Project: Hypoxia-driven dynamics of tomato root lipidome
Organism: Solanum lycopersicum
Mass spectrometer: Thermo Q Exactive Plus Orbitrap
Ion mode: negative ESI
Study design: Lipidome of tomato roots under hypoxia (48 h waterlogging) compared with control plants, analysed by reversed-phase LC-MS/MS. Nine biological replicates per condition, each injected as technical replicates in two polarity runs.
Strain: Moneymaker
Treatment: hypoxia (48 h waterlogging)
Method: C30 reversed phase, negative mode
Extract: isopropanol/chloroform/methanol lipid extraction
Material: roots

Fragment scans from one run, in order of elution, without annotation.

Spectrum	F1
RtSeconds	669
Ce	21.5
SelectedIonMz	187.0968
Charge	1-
peak_mz;Int.
187.097;1.00
125.096;0.45
159.893;0.18
158.892;0.15
143.897;0.12
142.897;0.08
115.919;0.03
99.924;0.03
169.086;0.03
113.925;0.03
126.100;0.02
59.012;0.02
100.932;0.02
116.927;0.02
//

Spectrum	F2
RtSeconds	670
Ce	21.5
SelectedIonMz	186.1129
peak_mz;Int.
186.113;1.00
125.096;0.59
158.892;0.22
142.897;0.13
141.903;0.05
111.067;0.03
80.910;0.03
//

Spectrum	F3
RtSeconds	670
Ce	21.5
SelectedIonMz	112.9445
peak_mz;Int.
68.994;1.00
//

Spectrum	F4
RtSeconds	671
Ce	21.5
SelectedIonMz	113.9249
peak_mz;Int.
113.925;1.00
68.994;0.89
69.998;0.73
97.930;0.09
//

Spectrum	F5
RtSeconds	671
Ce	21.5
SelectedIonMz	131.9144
peak_mz;Int.
115.919;1.00
70.659;0.10
99.924;0.07
100.932;0.06
//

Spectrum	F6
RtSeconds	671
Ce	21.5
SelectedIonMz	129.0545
peak_mz;Int.
85.028;1.00
129.054;0.88
99.924;0.52
84.984;0.43
//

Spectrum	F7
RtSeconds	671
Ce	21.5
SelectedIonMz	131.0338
peak_mz;Int.
113.925;1.00
87.044;0.60
131.034;0.34
99.925;0.33
85.064;0.31
103.055;0.12
//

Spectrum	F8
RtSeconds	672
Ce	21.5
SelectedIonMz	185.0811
peak_mz;Int.
141.091;1.00
156.894;0.96
185.081;0.71
140.899;0.65
125.096;0.23
123.080;0.18
141.904;0.11
121.025;0.08
//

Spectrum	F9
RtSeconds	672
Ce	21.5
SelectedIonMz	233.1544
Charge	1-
peak_mz;Int.
233.154;1.00
219.270;0.03
83.049;0.02
159.064;0.01
122.903;0.01
//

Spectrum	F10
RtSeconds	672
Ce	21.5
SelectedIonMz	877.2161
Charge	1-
peak_mz;Int.
91.021;1.00
223.028;0.96
165.040;0.81
239.059;0.77
297.047;0.14
313.079;0.10
96.959;0.05
149.008;0.05
//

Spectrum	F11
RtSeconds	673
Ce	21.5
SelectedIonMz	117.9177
peak_mz;Int.
99.924;1.00
117.918;0.41
100.924;0.15
71.054;0.14
//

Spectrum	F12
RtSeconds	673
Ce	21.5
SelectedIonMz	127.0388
peak_mz;Int.
69.058;1.00
69.062;0.17
83.049;0.16
89.048;0.05
87.969;0.04
87.900;0.04
109.054;0.04
//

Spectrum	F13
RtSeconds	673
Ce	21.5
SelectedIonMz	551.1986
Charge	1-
peak_mz;Int.
112.984;1.00
68.994;0.13
92.857;0.05
466.398;0.05
245.149;0.04
//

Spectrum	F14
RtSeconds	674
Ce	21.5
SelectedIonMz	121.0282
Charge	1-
peak_mz;Int.
121.028;1.00
70.895;0.12
94.029;0.03
53.016;0.02
86.872;0.02
//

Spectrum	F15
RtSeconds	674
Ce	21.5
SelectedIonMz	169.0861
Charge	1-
peak_mz;Int.
125.096;1.00
169.086;0.40
71.049;0.10
125.060;0.08
83.048;0.05
//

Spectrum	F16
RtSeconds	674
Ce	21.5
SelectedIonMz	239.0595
peak_mz;Int.
223.028;1.00
195.138;0.68
71.090;0.27
105.030;0.06
104.937;0.06
//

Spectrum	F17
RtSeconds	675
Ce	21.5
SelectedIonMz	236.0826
peak_mz;Int.
178.040;1.00
176.025;0.74
174.009;0.31
236.084;0.25
103.919;0.21
91.930;0.18
//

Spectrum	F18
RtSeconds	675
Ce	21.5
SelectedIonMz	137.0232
peak_mz;Int.
137.023;1.00
93.033;0.67
//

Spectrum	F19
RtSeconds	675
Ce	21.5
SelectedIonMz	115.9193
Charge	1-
peak_mz;Int.
115.919;1.00
99.924;0.12
//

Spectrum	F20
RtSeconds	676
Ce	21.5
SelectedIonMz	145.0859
peak_mz;Int.
115.919;1.00
100.932;0.37
116.919;0.10
101.059;0.10
145.086;0.08
83.049;0.06
99.080;0.04
//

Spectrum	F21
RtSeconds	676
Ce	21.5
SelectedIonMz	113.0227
peak_mz;Int.
68.994;1.00
//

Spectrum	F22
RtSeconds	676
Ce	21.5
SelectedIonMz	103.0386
peak_mz;Int.
57.033;1.00
103.039;0.37
59.049;0.15
100.924;0.14
87.006;0.09
//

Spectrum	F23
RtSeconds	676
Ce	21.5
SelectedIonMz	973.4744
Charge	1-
peak_mz;Int.
149.936;1.00
193.926;0.70
192.928;0.29
146.922;0.28
147.920;0.22
90.932;0.12
91.930;0.06
148.938;0.06
219.232;0.05
//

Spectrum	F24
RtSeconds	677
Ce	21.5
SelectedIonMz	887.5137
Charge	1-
peak_mz;Int.
112.984;1.00
68.994;0.15
//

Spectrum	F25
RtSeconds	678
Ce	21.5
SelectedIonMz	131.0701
peak_mz;Int.
113.925;1.00
131.070;0.82
87.044;0.81
85.064;0.37
99.924;0.32
//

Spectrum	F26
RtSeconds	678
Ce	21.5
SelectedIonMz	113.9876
peak_mz;Int.
69.998;1.00
68.994;0.92
113.987;0.16
97.930;0.12
70.028;0.06
59.049;0.05
//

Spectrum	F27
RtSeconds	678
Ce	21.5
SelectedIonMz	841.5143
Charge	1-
peak_mz;Int.
841.515;1.00
70.897;0.08
61.987;0.04
458.096;0.01
233.160;0.01
64.929;0.01
110.054;0.01
//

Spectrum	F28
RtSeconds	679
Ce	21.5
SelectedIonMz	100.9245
peak_mz;Int.
100.925;1.00
73.028;0.03
//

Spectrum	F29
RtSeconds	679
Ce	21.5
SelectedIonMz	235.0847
peak_mz;Int.
145.015;1.00
146.958;0.54
90.932;0.49
103.919;0.37
//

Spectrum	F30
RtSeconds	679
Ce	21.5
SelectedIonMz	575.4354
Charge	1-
peak_mz;Int.
575.435;1.00
333.211;0.37
241.217;0.10
63.939;0.06
516.832;0.04
134.826;0.03
86.046;0.03
//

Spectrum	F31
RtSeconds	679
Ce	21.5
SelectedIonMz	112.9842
peak_mz;Int.
68.994;1.00
112.984;0.10
//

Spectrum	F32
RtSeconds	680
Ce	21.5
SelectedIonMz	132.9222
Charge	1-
peak_mz;Int.
115.919;1.00
132.922;0.18
100.932;0.06
116.919;0.05
//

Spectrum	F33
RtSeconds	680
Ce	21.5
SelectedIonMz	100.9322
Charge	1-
peak_mz;Int.
100.932;1.00
89.040;0.01
//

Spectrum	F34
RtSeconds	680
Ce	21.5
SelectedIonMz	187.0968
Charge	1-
peak_mz;Int.
187.097;1.00
125.096;0.46
159.893;0.10
143.898;0.08
158.892;0.08
142.897;0.05
126.099;0.03
169.086;0.02
59.012;0.02
115.919;0.02
//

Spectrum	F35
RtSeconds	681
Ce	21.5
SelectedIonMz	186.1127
peak_mz;Int.
186.113;1.00
125.096;0.61
158.892;0.18
142.897;0.15
72.888;0.03
//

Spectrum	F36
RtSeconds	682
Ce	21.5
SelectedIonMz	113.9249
peak_mz;Int.
113.925;1.00
68.994;0.78
69.998;0.74
97.930;0.11
63.940;0.05
100.857;0.04
//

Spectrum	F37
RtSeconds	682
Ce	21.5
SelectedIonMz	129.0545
peak_mz;Int.
129.054;1.00
85.028;0.99
84.984;0.67
57.971;0.34
88.958;0.32
//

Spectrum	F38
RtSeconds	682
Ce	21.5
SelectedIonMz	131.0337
peak_mz;Int.
113.925;1.00
87.043;0.91
85.064;0.38
131.034;0.37
99.925;0.27
59.013;0.16
//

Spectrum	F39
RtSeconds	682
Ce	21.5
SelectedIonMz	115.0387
peak_mz;Int.
99.924;1.00
68.994;0.28
97.930;0.14
115.039;0.06
59.012;0.05
71.049;0.05
//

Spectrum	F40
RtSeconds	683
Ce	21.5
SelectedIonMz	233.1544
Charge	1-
peak_mz;Int.
233.154;1.00
83.049;0.01
188.942;0.01
97.064;0.01
172.081;0.01
//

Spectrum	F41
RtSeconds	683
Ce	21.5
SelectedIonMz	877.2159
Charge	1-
peak_mz;Int.
91.021;1.00
165.040;0.90
239.060;0.85
223.028;0.81
297.047;0.16
96.959;0.11
313.079;0.07
149.009;0.04
93.000;0.04
//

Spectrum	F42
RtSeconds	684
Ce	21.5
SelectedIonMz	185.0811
peak_mz;Int.
141.091;1.00
156.894;0.95
185.081;0.77
140.899;0.58
125.096;0.31
123.080;0.13
164.100;0.08
//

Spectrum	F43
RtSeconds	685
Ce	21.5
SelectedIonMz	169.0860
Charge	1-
peak_mz;Int.
125.096;1.00
169.086;0.44
71.049;0.09
125.060;0.08
126.099;0.05
69.033;0.05
123.080;0.04
83.049;0.04
//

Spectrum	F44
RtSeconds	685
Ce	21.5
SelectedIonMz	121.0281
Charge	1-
peak_mz;Int.
121.028;1.00
97.264;0.05
94.028;0.04
80.531;0.03
94.087;0.03
83.633;0.03
74.385;0.02
62.269;0.02
99.602;0.02
//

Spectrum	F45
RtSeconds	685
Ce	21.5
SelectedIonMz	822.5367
peak_mz;Int.
277.217;1.00
278.220;0.88
279.224;0.58
280.226;0.21
254.095;0.08
768.668;0.08
527.598;0.07
//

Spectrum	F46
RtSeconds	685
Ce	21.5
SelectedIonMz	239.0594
peak_mz;Int.
223.028;1.00
195.139;0.48
216.230;0.07
//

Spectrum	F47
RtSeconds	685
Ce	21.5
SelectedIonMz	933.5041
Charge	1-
peak_mz;Int.
158.974;1.00
115.919;0.53
100.932;0.21
//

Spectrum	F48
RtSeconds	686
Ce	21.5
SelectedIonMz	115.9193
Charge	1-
peak_mz;Int.
115.919;1.00
99.924;0.11
//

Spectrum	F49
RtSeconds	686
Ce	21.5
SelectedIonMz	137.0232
peak_mz;Int.
69.000;1.00
93.033;0.25
137.023;0.13
//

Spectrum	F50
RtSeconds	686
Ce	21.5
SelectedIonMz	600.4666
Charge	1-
peak_mz;Int.
600.467;1.00
400.840;0.03
506.884;0.03
90.012;0.02
//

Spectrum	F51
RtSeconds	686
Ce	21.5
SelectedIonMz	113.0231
peak_mz;Int.
68.994;1.00
//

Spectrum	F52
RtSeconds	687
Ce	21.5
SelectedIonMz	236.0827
peak_mz;Int.
178.040;1.00
176.024;0.70
174.009;0.29
91.930;0.28
103.919;0.26
236.083;0.20
107.925;0.10
103.930;0.10
203.865;0.08
//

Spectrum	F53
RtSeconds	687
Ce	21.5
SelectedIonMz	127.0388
peak_mz;Int.
70.859;1.00
83.049;0.60
116.301;0.20
104.224;0.18
115.121;0.17
//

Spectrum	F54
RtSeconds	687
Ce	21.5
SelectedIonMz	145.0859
peak_mz;Int.
115.919;1.00
100.932;0.37
116.920;0.13
83.049;0.10
101.059;0.09
145.086;0.07
99.924;0.06
101.932;0.06
71.087;0.05
99.080;0.04
//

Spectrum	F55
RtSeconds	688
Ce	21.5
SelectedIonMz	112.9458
peak_mz;Int.
68.994;1.00
//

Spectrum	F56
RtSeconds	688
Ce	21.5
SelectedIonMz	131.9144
peak_mz;Int.
115.919;1.00
99.924;0.09
71.201;0.07
100.932;0.07
71.205;0.05
//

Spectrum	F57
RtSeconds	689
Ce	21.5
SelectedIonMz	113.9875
peak_mz;Int.
68.994;1.00
69.998;0.82
113.988;0.21
97.930;0.15
//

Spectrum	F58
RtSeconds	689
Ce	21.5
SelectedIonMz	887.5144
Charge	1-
peak_mz;Int.
112.984;1.00
68.994;0.15
//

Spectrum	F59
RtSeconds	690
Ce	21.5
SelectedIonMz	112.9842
peak_mz;Int.
68.994;1.00
112.984;0.10
//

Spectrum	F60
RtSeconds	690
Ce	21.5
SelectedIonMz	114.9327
peak_mz;Int.
114.933;1.00
99.924;0.74
68.994;0.30
97.930;0.11
//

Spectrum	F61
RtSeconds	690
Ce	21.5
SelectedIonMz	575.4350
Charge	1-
peak_mz;Int.
575.435;1.00
333.211;0.34
241.217;0.10
63.939;0.05
321.174;0.04
333.248;0.03
159.802;0.02
246.228;0.02
352.351;0.02
555.593;0.02
65.023;0.02
//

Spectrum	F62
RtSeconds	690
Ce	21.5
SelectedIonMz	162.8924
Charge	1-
peak_mz;Int.
162.893;1.00
118.991;0.09
119.049;0.08
118.923;0.05
78.886;0.03
84.879;0.03
//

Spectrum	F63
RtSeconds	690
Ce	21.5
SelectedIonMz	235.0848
peak_mz;Int.
145.016;1.00
146.958;0.51
90.932;0.41
128.985;0.26
103.918;0.22
175.002;0.18
84.013;0.18
209.835;0.17
//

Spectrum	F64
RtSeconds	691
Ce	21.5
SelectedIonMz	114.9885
peak_mz;Int.
99.924;1.00
68.994;0.30
97.930;0.12
//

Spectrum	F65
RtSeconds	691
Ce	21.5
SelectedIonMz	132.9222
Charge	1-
peak_mz;Int.
115.919;1.00
132.922;0.19
100.932;0.06
116.920;0.05
//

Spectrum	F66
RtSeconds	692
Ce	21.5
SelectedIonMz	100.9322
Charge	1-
peak_mz;Int.
100.932;1.00
57.033;0.01
81.917;0.01
//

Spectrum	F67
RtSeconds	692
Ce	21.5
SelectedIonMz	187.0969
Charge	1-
peak_mz;Int.
187.097;1.00
125.096;0.50
159.893;0.16
143.898;0.13
158.892;0.12
142.897;0.07
126.099;0.03
115.919;0.03
99.924;0.02
169.086;0.02
113.925;0.02
//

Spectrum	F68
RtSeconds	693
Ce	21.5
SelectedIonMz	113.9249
peak_mz;Int.
113.925;1.00
68.994;0.63
69.998;0.56
97.930;0.14
59.049;0.03
//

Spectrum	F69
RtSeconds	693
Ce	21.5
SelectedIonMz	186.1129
peak_mz;Int.
186.113;1.00
125.096;0.64
158.892;0.25
142.897;0.11
142.095;0.05
127.889;0.04
141.904;0.03
163.004;0.03
145.815;0.03
152.849;0.03
//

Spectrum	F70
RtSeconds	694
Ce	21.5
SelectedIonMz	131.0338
peak_mz;Int.
113.925;1.00
87.044;0.44
99.924;0.39
85.064;0.24
131.034;0.15
87.048;0.07
//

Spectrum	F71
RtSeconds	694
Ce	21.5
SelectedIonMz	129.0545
peak_mz;Int.
85.028;1.00
99.924;0.62
129.055;0.52
101.023;0.46
//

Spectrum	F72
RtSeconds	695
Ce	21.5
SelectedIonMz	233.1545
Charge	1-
peak_mz;Int.
233.154;1.00
188.941;0.02
218.752;0.01
83.049;0.01
74.911;0.01
51.078;0.01
//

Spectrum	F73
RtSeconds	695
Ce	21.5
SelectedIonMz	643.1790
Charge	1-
peak_mz;Int.
158.975;1.00
115.919;0.45
100.932;0.25
625.433;0.06
425.252;0.04
//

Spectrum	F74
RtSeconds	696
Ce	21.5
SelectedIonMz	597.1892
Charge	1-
peak_mz;Int.
158.974;1.00
115.919;0.30
100.932;0.15
112.984;0.14
463.319;0.04
//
